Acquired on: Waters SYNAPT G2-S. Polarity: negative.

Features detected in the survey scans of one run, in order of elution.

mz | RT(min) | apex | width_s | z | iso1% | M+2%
348.813 | 14.02 | 5.9e2 | 22 | - | - | -
348.775 | 14.02 | 4.0e2 | 6 | - | - | -
347.813 | 14.02 | 2.8e2 | 17 | - | - | -
399.723 | 14.02 | 2.0e2 | 16 | - | - | -
384.761 | 14.04 | 4.6e2 | 30 | - | - | -
316.825 | 14.04 | 3.3e2 | 10 | - | - | -
519.677 | 14.04 | 3.1e2 | 28 | - | - | -
224.903 | 14.04 | 2.6e2 | 8 | - | - | -
370.788 | 14.04 | 2.3e2 | 7 | - | - | -
334.795 | 14.04 | 2.1e2 | 22 | - | - | -
245.859 | 14.06 | 5.1e2 | 61 | - | - | -
167.882 | 14.06 | 3.9e2 | 16 | - | - | -
154.895 | 14.06 | 3.4e2 | 12 | - | - | -
182.919 | 14.06 | 2.5e2 | 7 | - | - | -
246.851 | 14.08 | 2.3e2 | 12 | - | - | -
252.840 | 14.09 | 2.2e2 | 7 | - | - | -
332.838 | 14.12 | 4.2e2 | 41 | - | - | -
247.856 | 14.12 | 2.2e2 | 18 | - | - | -
286.802 | 14.12 | 2.0e2 | 9 | - | - | -
316.830 | 14.14 | 2.7e2 | 9 | - | - | -
245.842 | 14.16 | 4.1e2 | 10 | - | - | -
249.836 | 14.17 | 5.6e2 | 16 | - | - | -
369.785 | 14.17 | 2.8e2 | 25 | - | - | -
503.701 | 14.17 | 2.6e2 | 10 | 1 | 51 | -
392.776 | 14.17 | 2.0e2 | 30 | - | - | -
466.763 | 14.19 | 4.5e2 | 23 | - | - | -
497.691 | 14.19 | 2.4e2 | 16 | - | - | -
258.992 | 14.19 | 2.4e2 | 13 | - | - | -
345.806 | 14.21 | 1.1e3 | 40 | - | - | -
271.834 | 14.22 | 3.9e2 | 16 | - | - | -
487.735 | 14.22 | 2.6e2 | 8 | - | - | -
180.923 | 14.26 | 2.1e2 | 14 | - | - | -
370.793 | 14.30 | 3.0e2 | 18 | - | - | -
367.788 | 14.32 | 1.0e3 | 52 | - | - | -
287.831 | 14.32 | 6.3e2 | 32 | - | - | -
519.672 | 14.34 | 2.3e2 | 3 | - | - | -
249.842 | 14.37 | 2.2e2 | 12 | - | - | -
226.916 | 14.39 | 2.1e2 | 11 | - | - | -
347.801 | 14.41 | 2.4e2 | 22 | - | - | -
249.835 | 14.46 | 4.2e2 | 7 | - | - | -
390.780 | 14.46 | 2.2e2 | 6 | - | - | -
218.885 | 14.49 | 2.6e2 | 16 | - | - | -
196.923 | 14.49 | 2.0e2 | 7 | - | - | -
456.807 | 14.50 | 3.9e2 | 14 | - | - | -
245.860 | 14.50 | 3.9e2 | 20 | - | - | -
358.836 | 14.50 | 2.1e2 | 10 | - | - | -
509.724 | 14.50 | 2.0e2 | 9 | - | - | -
186.929 | 14.52 | 3.7e2 | 20 | - | - | -
258.991 | 14.59 | 3.1e2 | 15 | - | - | -
374.808 | 14.59 | 2.9e2 | 12 | - | - | -
260.869 | 14.64 | 2.8e2 | 9 | - | - | -
167.883 | 14.69 | 2.3e2 | 10 | - | - | -
245.843 | 14.70 | 2.5e2 | 13 | - | - | -
472.773 | 14.79 | 2.7e2 | 12 | - | - | -
234.869 | 14.79 | 2.2e2 | 11 | - | - | -
374.804 | 14.79 | 2.0e2 | 9 | - | - | -
